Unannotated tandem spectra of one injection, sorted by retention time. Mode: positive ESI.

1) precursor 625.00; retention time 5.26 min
105.0704:4.0 / 147.1170:11.7 / 149.0236:3.4 / 151.0393:10.0 / 193.1230:3.8 / 331.2096:15.5 / 344.1834:68.4 / 345.1870:13.8 / 404.2051:100.0 / 404.4080:4.3 / 405.2076:26.0 / 420.1780:4.5 / 450.2440:8.1 / 563.3785:4.2

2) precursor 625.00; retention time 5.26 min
105.0701:3.9 / 119.0858:3.3 / 147.1171:12.7 / 151.0394:9.5 / 193.1228:4.2 / 331.2096:17.9 / 344.1835:69.5 / 345.1869:14.5 / 404.2053:100.0 / 404.4080:4.5 / 405.2077:26.5 / 406.2096:3.5 / 420.1783:4.6 / 450.2431:3.5

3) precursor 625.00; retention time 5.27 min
105.0703:3.9 / 119.0857:3.1 / 147.1171:12.0 / 149.0237:3.1 / 151.0395:8.4 / 193.1230:4.0 / 331.2098:20.5 / 344.1837:67.5 / 345.1870:13.9 / 404.2054:100.0 / 404.4081:4.4 / 405.2081:26.6 / 406.2101:3.4 / 420.1787:4.6

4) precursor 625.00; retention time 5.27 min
105.0703:3.4 / 147.1171:11.2 / 149.0238:3.2 / 151.0394:6.9 / 193.1229:3.8 / 331.2094:24.3 / 332.2138:3.7 / 344.1836:63.5 / 345.1870:13.0 / 404.2052:100.0 / 404.4084:4.0 / 405.2079:25.0 / 406.2097:3.1 / 420.1784:4.5

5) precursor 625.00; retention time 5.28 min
147.1169:9.3 / 149.0236:4.0 / 151.0396:5.5 / 207.0661:3.7 / 229.0475:3.4 / 331.2097:34.8 / 332.2130:5.4 / 344.1834:57.1 / 345.1873:12.0 / 404.2050:100.0 / 404.4084:3.5 / 405.2077:22.5 / 420.1786:4.1 / 421.1111:3.0

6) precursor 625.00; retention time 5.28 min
114.0915:4.9 / 147.1168:8.3 / 149.0237:6.9 / 151.0396:5.7 / 207.0662:6.9 / 229.0478:7.0 / 331.2095:68.0 / 332.2132:10.8 / 344.1837:55.9 / 345.1870:12.0 / 404.2048:100.0 / 405.2073:21.7 / 420.1794:4.4 / 421.1116:5.7

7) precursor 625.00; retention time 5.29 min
114.0918:6.8 / 147.1163:4.9 / 149.0240:9.4 / 207.0656:8.9 / 229.0476:9.3 / 331.2093:100.0 / 332.2125:14.9 / 344.1836:31.8 / 345.1863:7.2 / 404.2043:55.3 / 405.2058:13.9 / 421.1111:7.2 / 449.2731:5.5 / 563.3781:7.3

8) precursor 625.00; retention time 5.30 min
114.0913:6.5 / 149.0237:7.5 / 207.0657:7.3 / 229.0478:7.0 / 238.1592:5.3 / 331.2093:100.0 / 332.2127:16.1 / 344.1830:9.8 / 404.2044:17.9 / 405.2020:5.4 / 418.3039:5.6 / 421.1106:6.1 / 449.2706:4.9 / 563.3776:9.5

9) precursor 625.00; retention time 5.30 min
114.0917:6.0 / 133.0867:4.7 / 149.0239:6.2 / 207.0658:6.2 / 229.0478:6.7 / 238.1598:5.8 / 331.2094:100.0 / 332.2128:15.3 / 404.2046:5.4 / 418.3044:8.9 / 421.1118:4.8 / 449.2729:4.9 / 563.3778:13.1 / 619.3908:5.7

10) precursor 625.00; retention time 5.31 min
114.0917:7.0 / 133.0864:5.3 / 149.0240:6.2 / 207.0661:5.9 / 229.0482:5.3 / 238.1590:5.6 / 331.2093:100.0 / 332.2127:15.9 / 418.3044:14.7 / 449.2727:5.7 / 479.1531:5.5 / 563.3778:20.3 / 564.3807:6.0 / 619.3904:5.8

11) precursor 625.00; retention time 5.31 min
114.0914:7.6 / 133.0870:6.6 / 149.0235:5.8 / 184.0735:6.2 / 329.1915:6.3 / 331.2094:100.0 / 332.2131:15.6 / 418.3045:19.6 / 423.2355:5.9 / 449.2721:6.5 / 472.2564:7.9 / 479.1530:7.1 / 563.3778:27.5 / 564.3804:7.8

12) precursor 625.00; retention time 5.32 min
114.0914:7.9 / 133.0873:5.9 / 184.0736:8.2 / 329.1931:7.3 / 331.2094:100.0 / 332.2129:15.3 / 418.3038:20.1 / 423.2363:7.1 / 449.2713:7.8 / 472.2560:14.6 / 472.7581:6.2 / 479.1529:8.6 / 563.3772:29.7 / 564.3809:9.0

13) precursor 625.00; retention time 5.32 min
114.0919:9.3 / 184.0737:8.6 / 329.1929:6.9 / 331.2095:100.0 / 332.2131:15.4 / 418.3046:15.4 / 423.2354:7.4 / 449.2724:8.8 / 469.2429:6.1 / 472.2567:19.4 / 472.7586:8.3 / 479.1535:8.2 / 563.3783:32.2 / 564.3820:9.8

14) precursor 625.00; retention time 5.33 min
114.0915:9.4 / 184.0739:7.1 / 329.1930:7.6 / 331.2093:100.0 / 332.2127:15.9 / 418.3040:9.0 / 423.2354:7.5 / 449.2720:9.7 / 469.2427:8.7 / 472.2557:26.5 / 472.7585:11.7 / 479.1536:6.1 / 563.3779:35.8 / 564.3809:10.0

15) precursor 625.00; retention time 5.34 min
114.0918:10.7 / 133.0864:6.3 / 329.1936:7.7 / 331.2095:100.0 / 332.2129:15.0 / 367.2090:7.8 / 423.2354:7.1 / 449.2721:9.4 / 451.2781:6.3 / 469.2426:13.8 / 472.2563:46.7 / 472.7586:19.1 / 563.3784:37.2 / 564.3807:10.1

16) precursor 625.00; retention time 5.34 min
114.0920:11.9 / 133.0871:10.1 / 329.1936:10.6 / 331.2096:100.0 / 332.2133:15.5 / 367.2094:12.8 / 423.2352:7.5 / 449.2710:11.8 / 469.2431:19.4 / 472.2564:71.6 / 472.7588:30.8 / 473.2608:9.7 / 563.3782:37.0 / 564.3804:10.2

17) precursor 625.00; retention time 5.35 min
114.0916:15.3 / 133.0869:12.8 / 329.1937:14.9 / 331.2096:100.0 / 332.2124:15.6 / 367.2092:22.3 / 449.2716:16.2 / 469.2429:23.2 / 472.2564:93.6 / 472.7587:39.8 / 473.2590:12.2 / 539.2469:14.7 / 563.3785:39.6 / 564.3812:11.3

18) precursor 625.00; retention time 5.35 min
114.0917:18.8 / 133.0871:14.4 / 329.1939:19.8 / 331.2095:100.0 / 332.2122:13.5 / 367.2086:28.5 / 397.1471:15.7 / 431.2255:16.2 / 449.2722:20.8 / 469.2434:17.4 / 472.2563:73.2 / 472.7580:32.3 / 539.2469:28.5 / 563.3783:39.4

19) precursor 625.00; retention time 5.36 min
114.0917:20.6 / 329.1935:19.5 / 331.2094:100.0 / 367.2093:32.9 / 387.1994:19.3 / 397.1476:22.7 / 431.2244:17.8 / 449.2727:21.6 / 472.2562:48.0 / 472.7587:19.8 / 505.2610:18.1 / 539.2470:48.4 / 563.3785:49.8 / 576.4094:16.8

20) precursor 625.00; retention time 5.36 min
114.0917:24.9 / 133.0867:19.4 / 321.1679:20.8 / 331.2093:100.0 / 367.2086:28.0 / 387.2000:34.2 / 397.1483:28.1 / 449.2722:19.2 / 472.2566:24.9 / 505.2620:19.1 / 539.2471:52.3 / 563.3784:72.5 / 564.3810:21.3 / 576.4105:25.4

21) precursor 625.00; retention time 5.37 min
84.9601:22.8 / 114.0917:32.3 / 133.0875:26.8 / 238.1591:23.6 / 313.0709:24.5 / 321.1674:29.2 / 331.2086:83.6 / 367.2101:25.1 / 387.1994:48.8 / 397.1465:27.3 / 539.2468:43.0 / 563.3777:100.0 / 564.3813:30.0 / 576.4082:42.1

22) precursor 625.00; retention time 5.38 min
84.9600:27.9 / 114.0917:38.2 / 133.0868:29.3 / 201.0479:22.7 / 238.1593:33.3 / 279.0944:22.9 / 313.0714:36.1 / 321.1679:40.6 / 331.2094:61.2 / 387.1996:61.7 / 563.3783:100.0 / 564.3811:29.3 / 576.4094:56.8 / 595.3294:23.1

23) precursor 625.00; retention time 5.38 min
84.9593:34.6 / 114.0919:59.8 / 133.0873:34.7 / 201.0472:30.8 / 238.1584:42.7 / 279.0948:30.6 / 313.0708:63.6 / 321.1677:64.2 / 331.2092:58.6 / 387.1991:100.0 / 563.3781:97.7 / 576.4091:89.0 / 577.4088:35.7 / 595.3304:35.3

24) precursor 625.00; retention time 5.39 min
84.9597:38.5 / 114.0916:64.0 / 201.0472:33.0 / 238.1582:34.3 / 279.0955:35.7 / 313.0714:87.8 / 315.0857:33.8 / 321.1676:71.6 / 331.2084:45.3 / 387.1996:100.0 / 563.3779:55.0 / 576.4092:97.2 / 577.4085:37.3 / 595.3298:37.6

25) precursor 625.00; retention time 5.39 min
84.9600:36.0 / 114.0914:58.9 / 201.0477:32.9 / 238.1583:28.7 / 269.0920:33.7 / 279.0944:31.9 / 285.0776:29.6 / 313.0715:100.0 / 315.0864:52.0 / 321.1673:55.3 / 331.2076:33.3 / 387.1994:65.6 / 576.4097:71.8 / 577.4062:35.0

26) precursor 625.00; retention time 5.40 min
84.9600:33.4 / 114.0917:58.6 / 269.0917:35.8 / 279.0936:29.4 / 285.0767:31.9 / 313.0715:100.0 / 315.0867:70.1 / 321.1680:39.9 / 331.2093:28.7 / 387.2001:31.9 / 451.2784:37.5 / 494.2703:30.4 / 576.4097:57.8 / 577.4060:28.6

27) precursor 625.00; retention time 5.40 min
84.9601:32.8 / 114.0921:59.6 / 133.0872:29.7 / 151.0392:30.4 / 201.0473:32.6 / 269.0926:40.6 / 300.0634:36.9 / 313.0716:98.0 / 315.0867:100.0 / 321.1679:35.5 / 451.2780:52.4 / 494.2697:63.1 / 576.4097:48.9 / 577.4033:28.8

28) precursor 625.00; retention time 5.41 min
84.9596:29.7 / 114.0914:50.3 / 133.0869:33.4 / 151.0395:24.9 / 247.2169:28.9 / 269.0920:42.0 / 300.0629:36.5 / 313.0715:57.4 / 315.0867:100.0 / 321.1677:27.3 / 451.2777:63.0 / 494.2690:90.3 / 494.7720:41.1 / 576.4100:33.8

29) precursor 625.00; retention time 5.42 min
84.9603:22.2 / 114.0917:39.0 / 133.0864:29.8 / 247.2178:30.8 / 269.0924:38.8 / 279.0946:21.4 / 300.0640:27.4 / 313.0712:20.8 / 315.0869:68.1 / 451.2784:42.4 / 486.2002:22.1 / 494.2700:100.0 / 494.7712:44.6 / 576.4093:23.1

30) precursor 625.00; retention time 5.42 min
84.9598:14.1 / 114.0914:24.9 / 133.0869:25.2 / 151.0398:13.1 / 247.2178:26.4 / 269.0922:25.8 / 279.0947:12.4 / 315.0872:31.9 / 451.2780:17.0 / 486.1990:16.7 / 494.2698:100.0 / 494.7719:43.9 / 495.2729:14.8 / 576.4088:16.2

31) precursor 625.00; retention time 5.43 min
84.9599:8.7 / 114.0916:15.4 / 133.0863:18.0 / 177.1128:8.7 / 247.2174:18.6 / 269.0920:12.3 / 279.0952:8.2 / 315.0869:10.8 / 423.2350:8.1 / 494.2696:100.0 / 494.7715:44.2 / 495.2734:15.4 / 576.4079:10.0 / 604.8958:7.8

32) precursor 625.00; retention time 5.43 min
84.9601:7.3 / 89.0599:7.9 / 114.0916:13.0 / 133.0868:16.6 / 151.0396:7.0 / 165.1387:8.6 / 247.2176:17.9 / 491.2604:7.1 / 494.2697:100.0 / 494.7718:44.4 / 495.2744:14.1 / 502.2557:8.4 / 576.4092:6.9 / 604.8954:7.7

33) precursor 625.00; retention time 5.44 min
83.0605:10.4 / 84.9601:10.2 / 114.0917:16.3 / 133.0873:17.5 / 165.1384:12.5 / 247.2175:29.2 / 349.1985:10.5 / 375.2356:10.5 / 423.2355:10.6 / 433.2401:9.7 / 494.2698:100.0 / 494.7714:46.6 / 495.2736:15.0 / 604.8968:11.7

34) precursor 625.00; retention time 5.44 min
83.0606:20.4 / 114.0917:28.4 / 151.0398:17.3 / 165.1387:30.3 / 238.1600:19.2 / 247.2174:66.9 / 349.1975:23.6 / 375.2360:21.0 / 423.2363:18.9 / 494.2694:100.0 / 494.7712:44.3 / 501.2590:18.1 / 604.8948:23.8 / 605.3982:18.5

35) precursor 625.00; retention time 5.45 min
83.0605:34.6 / 84.9600:22.7 / 114.0917:38.7 / 151.0397:25.2 / 165.1388:44.1 / 238.1596:24.4 / 247.2178:100.0 / 349.1989:40.4 / 375.2355:29.4 / 423.2361:25.4 / 494.2709:60.8 / 494.7714:28.0 / 604.8967:36.0 / 605.3970:23.7

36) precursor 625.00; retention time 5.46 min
83.0606:35.9 / 84.9599:26.1 / 114.0919:43.4 / 151.0392:31.8 / 165.1387:39.9 / 238.1597:27.2 / 247.2172:100.0 / 292.2278:32.3 / 349.1984:40.0 / 375.2349:37.0 / 493.2965:26.0 / 494.2711:28.4 / 604.8963:38.6 / 605.3976:30.6

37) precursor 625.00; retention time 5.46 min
84.9600:36.7 / 114.0916:63.1 / 151.0397:65.9 / 165.1384:43.5 / 247.2175:100.0 / 274.2168:35.9 / 279.0940:35.6 / 292.2279:68.9 / 349.1984:45.0 / 375.2359:70.9 / 493.2974:42.8 / 577.3952:36.5 / 604.8970:60.0 / 605.3980:45.8

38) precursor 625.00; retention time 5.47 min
84.9601:45.3 / 114.0917:82.4 / 151.0395:95.4 / 247.2173:77.5 / 292.2279:75.7 / 297.0771:41.1 / 375.2357:100.0 / 376.2086:49.5 / 423.2355:43.7 / 493.2975:55.0 / 513.2689:44.7 / 577.3947:52.5 / 604.8965:69.7 / 605.3993:56.6

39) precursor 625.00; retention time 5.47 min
84.9598:38.5 / 114.0914:70.5 / 151.0393:81.3 / 238.1595:39.2 / 292.2277:36.6 / 297.0768:36.6 / 375.2349:100.0 / 376.2080:71.5 / 493.2979:59.5 / 513.2661:60.6 / 564.3630:43.7 / 577.3934:49.6 / 604.8959:51.0 / 605.3981:39.6

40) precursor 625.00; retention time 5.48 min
114.0920:74.6 / 133.0878:40.4 / 151.0398:73.8 / 363.1436:39.4 / 375.2355:100.0 / 376.2084:76.9 / 451.2785:47.2 / 493.2981:61.1 / 513.2665:78.9 / 549.2890:38.9 / 564.3619:70.1 / 577.3950:48.0 / 604.8961:42.9 / 605.4022:37.3

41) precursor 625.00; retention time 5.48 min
107.0498:43.7 / 114.0918:70.6 / 133.0872:39.3 / 151.0396:57.1 / 375.2358:100.0 / 376.2087:85.3 / 451.2789:69.7 / 493.2979:64.2 / 513.2648:75.3 / 549.2889:52.0 / 564.3630:72.3 / 577.3928:41.7 / 597.2902:37.4 / 604.8977:39.6

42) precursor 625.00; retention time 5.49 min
84.9601:39.6 / 107.0495:55.3 / 114.0917:70.2 / 151.0397:60.1 / 375.2351:100.0 / 376.2081:71.0 / 451.2787:88.7 / 479.1530:42.1 / 493.2972:63.8 / 513.2667:57.0 / 516.2817:65.2 / 549.2890:47.1 / 564.3628:60.3 / 577.3948:41.1

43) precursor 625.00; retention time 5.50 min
84.9598:32.5 / 107.0494:57.6 / 114.0920:51.3 / 133.0871:31.4 / 151.0391:44.6 / 375.2353:85.1 / 376.2073:38.5 / 423.2361:31.5 / 451.2779:58.1 / 479.1525:33.3 / 493.2981:49.7 / 516.2822:100.0 / 516.7841:43.4 / 564.3635:28.8

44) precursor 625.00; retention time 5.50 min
84.9599:19.0 / 107.0495:48.8 / 114.0917:34.9 / 133.0870:21.5 / 151.0396:35.8 / 363.1430:23.5 / 375.2354:49.8 / 423.2360:18.9 / 451.2780:23.2 / 479.1530:26.2 / 481.2765:19.1 / 493.2982:32.3 / 516.2827:100.0 / 516.7845:43.8

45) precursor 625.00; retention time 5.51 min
107.0495:34.2 / 114.0915:21.8 / 133.0863:13.9 / 151.0394:26.7 / 291.2047:17.8 / 363.1437:15.7 / 375.2358:29.5 / 406.2206:13.3 / 479.1525:18.4 / 481.2764:14.6 / 493.2976:19.6 / 516.2832:100.0 / 516.7846:44.3 / 517.2857:15.5

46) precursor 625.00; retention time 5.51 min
107.0498:19.5 / 114.0917:13.1 / 133.0868:11.9 / 151.0395:18.9 / 291.2044:22.0 / 363.1419:11.4 / 375.2348:17.6 / 406.2202:14.7 / 479.1521:14.9 / 481.2758:9.2 / 493.2977:9.8 / 516.2827:100.0 / 516.7845:46.8 / 517.2859:14.9

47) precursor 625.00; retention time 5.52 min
107.0495:11.3 / 114.0921:13.5 / 133.0869:12.7 / 151.0394:16.3 / 152.1074:13.5 / 291.2048:34.4 / 363.1423:10.9 / 375.2361:16.7 / 406.2213:20.4 / 431.2253:10.9 / 479.1530:13.8 / 516.2830:100.0 / 516.7844:46.2 / 517.2859:15.1

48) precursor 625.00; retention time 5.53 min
114.0921:18.4 / 133.0873:18.8 / 151.0397:17.8 / 152.1076:27.4 / 291.2050:69.9 / 363.1432:15.3 / 375.2345:21.2 / 376.2090:13.0 / 406.2203:33.2 / 431.2254:22.3 / 479.1530:19.7 / 516.2830:100.0 / 516.7848:47.2 / 517.2856:15.1

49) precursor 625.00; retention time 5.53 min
114.0915:20.2 / 133.0871:19.8 / 152.1073:40.6 / 291.2047:100.0 / 292.2079:15.5 / 363.1414:17.2 / 375.2355:21.3 / 376.2086:16.5 / 406.2205:41.7 / 431.2253:37.4 / 479.1532:23.7 / 516.2827:64.8 / 516.7845:28.2 / 531.3878:16.9

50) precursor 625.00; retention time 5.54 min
114.0915:21.8 / 133.0872:18.0 / 152.1072:40.0 / 291.2044:100.0 / 363.1427:17.1 / 375.2350:19.1 / 376.2071:16.4 / 406.2199:34.4 / 431.2248:45.7 / 479.1523:22.9 / 516.2812:27.9 / 531.3876:16.2 / 564.3625:15.8 / 577.3928:16.0

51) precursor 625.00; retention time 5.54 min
84.9600:17.5 / 114.0918:29.9 / 133.0867:22.0 / 152.1072:40.5 / 279.0946:16.8 / 291.2043:100.0 / 363.1430:18.3 / 375.2350:20.1 / 406.2194:27.6 / 431.2252:65.5 / 475.2506:23.3 / 479.1526:26.8 / 564.3618:36.0 / 577.3947:20.8

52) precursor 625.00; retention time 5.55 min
84.9599:33.5 / 114.0914:55.5 / 133.0869:26.5 / 149.0237:25.4 / 152.1075:40.8 / 279.0944:26.5 / 291.2051:100.0 / 363.1428:27.5 / 431.2253:88.3 / 464.3105:29.9 / 475.2516:44.3 / 479.1540:39.8 / 564.3621:90.5 / 577.3932:38.8

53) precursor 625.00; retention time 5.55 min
84.9601:29.9 / 114.0917:57.1 / 201.0471:29.3 / 279.0935:28.9 / 291.2036:48.2 / 431.2257:59.3 / 464.3098:36.4 / 475.2509:36.7 / 479.1531:37.9 / 564.3619:100.0 / 565.3651:29.2 / 575.3997:28.3 / 577.3948:36.1 / 601.2637:37.7

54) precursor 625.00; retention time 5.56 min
84.9597:33.3 / 114.0915:59.7 / 279.0939:27.0 / 402.1899:29.8 / 431.2246:34.0 / 464.3105:33.8 / 479.1543:39.5 / 481.2748:28.4 / 535.2889:26.4 / 564.3629:100.0 / 565.3657:30.7 / 575.4010:28.5 / 577.3945:31.4 / 601.2634:51.3

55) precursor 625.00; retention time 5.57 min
84.9599:37.8 / 114.0917:68.7 / 201.0470:32.4 / 279.0948:32.1 / 398.2185:38.3 / 402.1893:42.4 / 431.2249:34.2 / 479.1525:49.8 / 481.2735:36.1 / 535.2877:31.9 / 564.3627:100.0 / 565.3666:32.8 / 575.4013:36.3 / 601.2632:43.1

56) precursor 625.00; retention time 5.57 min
84.9602:54.5 / 114.0915:86.3 / 265.1073:37.6 / 279.0938:42.7 / 398.2193:82.6 / 402.1885:63.0 / 431.2254:54.3 / 479.1537:62.9 / 481.2728:51.5 / 531.3887:69.0 / 535.2906:47.5 / 538.2953:72.5 / 564.3620:100.0 / 575.4005:37.7

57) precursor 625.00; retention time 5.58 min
84.9602:34.7 / 114.0918:63.3 / 133.0876:35.9 / 398.2206:91.9 / 398.7220:33.7 / 402.1895:56.8 / 431.2257:44.9 / 479.1535:48.8 / 481.2741:42.4 / 531.3881:79.0 / 535.2902:35.2 / 538.2966:100.0 / 538.7974:44.9 / 564.3629:52.1

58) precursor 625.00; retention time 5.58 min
84.9598:21.2 / 114.0915:38.5 / 133.0875:28.0 / 398.2194:69.2 / 398.7213:25.1 / 402.1890:37.8 / 431.2256:31.4 / 479.1534:34.3 / 481.2738:23.8 / 531.3882:65.9 / 535.2904:27.9 / 538.2955:100.0 / 538.7975:47.4 / 564.3633:22.0

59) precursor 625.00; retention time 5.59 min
114.0917:24.3 / 133.0866:15.4 / 396.2718:18.4 / 398.2198:38.9 / 398.7225:15.7 / 402.1887:20.2 / 431.2257:15.7 / 479.1516:22.2 / 531.3877:33.9 / 535.2891:16.1 / 538.2953:100.0 / 538.7968:46.8 / 539.2982:17.1 / 560.2498:16.3

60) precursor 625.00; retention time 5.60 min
114.0914:15.7 / 133.0872:14.6 / 269.0927:11.1 / 396.2722:16.8 / 398.2199:18.5 / 479.1532:17.4 / 505.3730:13.6 / 515.2303:12.7 / 531.3895:15.0 / 535.2897:12.5 / 538.2963:100.0 / 538.7977:50.9 / 539.2997:17.1 / 560.2515:13.8

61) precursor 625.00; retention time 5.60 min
114.0917:14.1 / 133.0869:12.3 / 269.0931:11.5 / 396.2722:15.8 / 398.2205:10.9 / 479.1532:16.4 / 505.3726:21.3 / 515.2313:14.7 / 535.2883:11.6 / 538.2964:100.0 / 538.7978:49.6 / 539.2986:14.7 / 560.2510:16.3 / 564.3627:11.6

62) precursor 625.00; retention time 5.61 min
114.0915:17.6 / 133.0871:17.3 / 269.0928:20.7 / 396.2722:22.5 / 423.2354:15.1 / 479.1527:24.8 / 505.3723:47.1 / 515.2299:22.8 / 538.2961:100.0 / 538.7976:49.0 / 539.2984:16.4 / 557.2929:20.4 / 560.2505:26.6 / 564.3627:22.0

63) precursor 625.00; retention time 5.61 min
114.0921:38.5 / 265.1079:36.2 / 269.0924:53.9 / 396.2713:31.6 / 423.2359:29.5 / 479.1529:55.9 / 498.6683:36.5 / 505.3727:100.0 / 515.2293:59.4 / 538.2966:91.5 / 538.7974:44.9 / 557.2925:33.1 / 560.2509:67.3 / 564.3629:39.2

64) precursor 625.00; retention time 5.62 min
114.0914:33.6 / 265.1076:46.1 / 269.0923:67.6 / 398.2201:27.0 / 419.2626:28.0 / 479.1532:70.5 / 498.6695:51.9 / 499.1707:27.2 / 505.3727:84.5 / 515.2292:79.6 / 538.2974:41.9 / 560.2509:100.0 / 561.2537:34.3 / 564.3618:30.9

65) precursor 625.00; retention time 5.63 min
114.0920:27.9 / 207.0663:22.9 / 265.1077:45.2 / 269.0925:66.5 / 398.2199:30.2 / 419.2621:25.7 / 479.1529:70.5 / 498.6693:44.1 / 499.1702:23.7 / 505.3723:42.6 / 515.2297:78.8 / 516.2338:24.9 / 560.2509:100.0 / 561.2548:32.3

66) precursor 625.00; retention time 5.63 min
114.0919:32.9 / 207.0659:26.8 / 265.1075:54.1 / 269.0927:66.0 / 398.2198:41.2 / 419.2617:35.6 / 479.1527:82.3 / 498.6681:46.0 / 499.1714:25.7 / 505.3716:26.3 / 515.2299:77.3 / 537.3242:25.3 / 560.2509:100.0 / 561.2539:32.1

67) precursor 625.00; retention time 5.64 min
114.0918:40.1 / 133.0868:29.3 / 149.0243:30.6 / 207.0652:33.1 / 265.1075:65.8 / 269.0925:55.4 / 398.2190:65.7 / 419.2614:47.8 / 479.1528:100.0 / 498.6687:42.0 / 515.2296:62.2 / 537.3244:35.5 / 560.2506:81.7 / 564.3627:41.4

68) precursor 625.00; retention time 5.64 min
114.0916:51.3 / 133.0867:28.1 / 149.0241:32.7 / 207.0657:37.9 / 265.1075:66.9 / 269.0927:34.4 / 398.2199:69.5 / 419.2612:63.1 / 479.1524:100.0 / 498.6692:27.7 / 515.2297:36.3 / 537.3244:37.4 / 560.2516:46.7 / 564.3627:66.6

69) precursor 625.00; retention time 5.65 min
84.9597:26.4 / 114.0918:49.9 / 133.0859:25.5 / 149.0233:30.6 / 207.0659:34.5 / 265.1076:66.4 / 398.2199:46.6 / 419.2610:70.7 / 423.2357:23.7 / 479.1523:100.0 / 535.3052:32.3 / 537.3244:30.9 / 560.3085:25.2 / 564.3611:76.3

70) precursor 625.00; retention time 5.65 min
84.9599:22.9 / 114.0917:45.8 / 149.0235:24.9 / 207.0658:33.5 / 265.1076:68.3 / 398.2200:22.4 / 419.2619:60.8 / 479.1531:100.0 / 535.3048:23.0 / 537.3248:23.5 / 560.3090:50.2 / 560.8105:22.6 / 564.3617:78.2 / 565.3657:22.7

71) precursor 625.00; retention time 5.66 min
84.9600:22.0 / 114.0920:41.2 / 149.0236:26.1 / 207.0654:32.0 / 265.1077:67.5 / 325.1264:21.6 / 419.2615:59.5 / 423.2343:20.1 / 475.2509:23.2 / 479.1529:100.0 / 560.3087:77.9 / 560.8101:40.1 / 564.3621:73.6 / 565.3658:19.8

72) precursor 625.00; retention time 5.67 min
114.0917:27.0 / 149.0241:21.1 / 207.0657:28.6 / 222.1287:20.1 / 265.1076:58.1 / 325.1267:17.1 / 419.2616:38.8 / 420.2343:29.0 / 475.2516:32.7 / 479.1527:86.5 / 560.3091:100.0 / 560.8105:50.9 / 561.3114:18.8 / 564.3630:45.3

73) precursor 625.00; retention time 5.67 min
114.0920:18.5 / 133.0871:14.7 / 149.0237:16.3 / 207.0659:19.7 / 222.1286:15.1 / 265.1077:42.2 / 419.2614:23.4 / 420.2343:29.3 / 475.2522:37.6 / 479.1528:65.4 / 560.3090:100.0 / 560.8113:53.3 / 561.3113:19.1 / 564.3631:19.4

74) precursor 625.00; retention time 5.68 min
114.0918:15.7 / 133.0874:15.3 / 149.0237:16.3 / 207.0656:19.2 / 222.1287:13.4 / 265.1076:41.6 / 419.2613:19.6 / 420.2336:32.6 / 469.1116:12.6 / 475.2515:44.1 / 479.1524:62.5 / 560.3089:100.0 / 560.8107:51.7 / 561.3102:17.6

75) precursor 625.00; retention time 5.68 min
114.0918:22.5 / 149.0238:19.9 / 207.0661:24.9 / 265.1078:48.2 / 419.2611:22.6 / 420.2333:44.1 / 420.7341:16.8 / 469.1110:18.5 / 475.2520:60.5 / 479.1530:75.0 / 560.3088:100.0 / 560.8101:50.4 / 561.3122:18.0 / 618.4565:18.7

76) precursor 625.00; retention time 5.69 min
114.0918:35.3 / 149.0239:30.5 / 207.0658:34.0 / 265.1077:64.4 / 419.2621:32.4 / 420.2338:54.4 / 420.7345:21.6 / 469.1107:36.3 / 475.2518:78.6 / 479.1534:100.0 / 531.3870:28.9 / 560.3088:90.6 / 560.8110:44.6 / 618.4557:43.5

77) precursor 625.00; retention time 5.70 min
114.0919:45.5 / 149.0235:37.9 / 207.0660:37.4 / 237.0766:34.6 / 265.1075:70.8 / 419.2615:28.9 / 420.2333:43.4 / 469.1108:68.3 / 475.2516:70.4 / 479.1523:100.0 / 531.3879:33.6 / 560.3081:48.3 / 560.8105:23.6 / 618.4560:61.2

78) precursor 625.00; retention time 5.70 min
84.9600:23.7 / 114.0915:43.4 / 149.0236:39.3 / 193.0500:27.1 / 207.0659:37.2 / 237.0764:51.8 / 265.1070:66.7 / 420.2330:29.2 / 463.2890:24.8 / 469.1110:90.7 / 475.2523:51.9 / 479.1529:100.0 / 531.3887:24.9 / 618.4561:52.5

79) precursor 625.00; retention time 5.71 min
84.9601:23.2 / 114.0916:37.0 / 149.0239:36.8 / 193.0499:26.6 / 207.0657:32.6 / 237.0763:51.4 / 265.1076:63.7 / 420.2332:25.2 / 425.2508:26.1 / 463.2871:21.3 / 469.1112:100.0 / 475.2518:35.3 / 479.1536:94.1 / 618.4561:36.2

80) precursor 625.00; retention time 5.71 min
84.9602:26.2 / 114.0915:42.9 / 149.0235:39.1 / 207.0659:38.5 / 237.0764:51.3 / 240.1752:35.3 / 265.1072:67.6 / 420.2326:48.5 / 425.2504:41.1 / 463.2870:31.0 / 469.1106:86.8 / 475.2513:35.1 / 479.1531:100.0 / 577.3948:30.6

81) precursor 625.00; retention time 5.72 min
114.0919:51.9 / 137.0598:30.6 / 149.0231:36.7 / 207.0656:37.6 / 237.0766:30.4 / 240.1750:51.3 / 265.1076:64.3 / 420.2315:73.8 / 425.2504:46.0 / 463.2871:33.3 / 469.1102:57.6 / 479.1534:100.0 / 577.3932:39.9 / 601.3186:31.3

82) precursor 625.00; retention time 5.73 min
114.0918:43.6 / 137.0603:31.7 / 149.0237:31.5 / 207.0655:30.0 / 240.1751:46.0 / 265.1077:54.4 / 276.1023:38.1 / 420.2325:100.0 / 420.7341:38.0 / 425.2508:37.4 / 463.2874:31.0 / 479.1536:76.4 / 577.3947:38.3 / 601.3192:36.3

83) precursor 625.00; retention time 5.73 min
114.0920:37.5 / 207.0665:26.2 / 240.1756:29.9 / 265.1080:42.2 / 276.1030:38.8 / 315.1795:28.7 / 420.2330:100.0 / 420.7355:40.1 / 425.2517:24.7 / 463.2879:23.9 / 479.1530:60.9 / 577.3943:32.4 / 582.3233:46.6 / 601.3207:30.8

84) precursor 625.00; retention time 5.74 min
114.0915:36.7 / 133.0871:27.8 / 149.0238:28.2 / 207.0661:24.8 / 265.1080:42.2 / 276.1025:44.6 / 315.1779:30.9 / 420.2326:100.0 / 420.7337:36.3 / 463.2884:25.7 / 479.1540:57.7 / 577.3958:31.8 / 582.3229:78.7 / 582.8239:42.2

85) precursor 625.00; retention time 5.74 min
84.9600:39.1 / 89.0597:25.1 / 114.0919:32.5 / 133.0874:23.9 / 149.0244:20.6 / 265.1083:24.9 / 276.1034:24.1 / 301.0723:32.0 / 315.1790:25.5 / 420.2342:60.4 / 420.7365:23.7 / 479.1551:33.0 / 582.3245:100.0 / 582.8256:50.5

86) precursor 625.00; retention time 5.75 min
114.0917:18.5 / 133.0872:15.4 / 149.0236:16.9 / 207.0660:12.4 / 265.1078:16.5 / 301.0715:44.7 / 315.1785:18.4 / 420.2323:21.7 / 463.2870:12.7 / 479.1538:20.9 / 508.2170:12.1 / 582.3226:100.0 / 582.8235:54.2 / 583.3246:18.4

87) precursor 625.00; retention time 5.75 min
114.0915:18.1 / 133.0873:14.9 / 138.0916:14.0 / 149.0236:18.2 / 265.1084:14.0 / 301.0714:64.9 / 315.1777:21.1 / 479.1544:15.1 / 508.2160:13.2 / 582.3221:100.0 / 582.8236:53.3 / 583.3245:19.8 / 607.1658:14.7 / 618.4559:21.5

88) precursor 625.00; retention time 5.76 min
114.0917:19.2 / 138.0915:20.8 / 149.0234:16.4 / 278.1732:12.8 / 301.0712:100.0 / 302.0749:14.7 / 315.1784:27.3 / 442.2466:22.6 / 463.2867:13.2 / 582.3223:66.8 / 582.8242:35.1 / 583.3270:13.4 / 607.1658:20.9 / 618.4565:29.9

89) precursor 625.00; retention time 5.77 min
114.0918:13.1 / 138.0915:16.0 / 149.0236:9.6 / 278.1729:10.3 / 301.0712:100.0 / 302.0744:15.4 / 315.1778:21.5 / 349.1978:8.5 / 442.2454:19.8 / 463.2870:10.5 / 582.3232:23.6 / 582.8228:10.3 / 607.1660:20.8 / 618.4562:21.8

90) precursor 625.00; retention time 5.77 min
114.0916:12.4 / 138.0918:12.5 / 278.1731:10.3 / 301.0711:100.0 / 302.0746:16.8 / 315.1780:24.9 / 345.0974:18.0 / 367.0786:9.3 / 442.2460:22.3 / 442.7480:9.3 / 463.2879:10.4 / 582.3237:9.8 / 607.1661:22.4 / 618.4562:15.6

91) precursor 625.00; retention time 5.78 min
114.0918:14.3 / 138.0912:9.8 / 252.1748:10.4 / 301.0710:100.0 / 302.0746:15.4 / 315.1776:33.0 / 345.0976:49.5 / 367.0794:26.1 / 442.2456:26.7 / 442.7473:10.3 / 463.2873:12.1 / 475.2508:11.5 / 607.1665:22.1 / 618.4562:13.0

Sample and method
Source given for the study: cover crops
Method: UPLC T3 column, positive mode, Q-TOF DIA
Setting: hydroponic
Material: root exudate
Dataset: CoverCrop RootExudates LCMS/MS DIA
Accession: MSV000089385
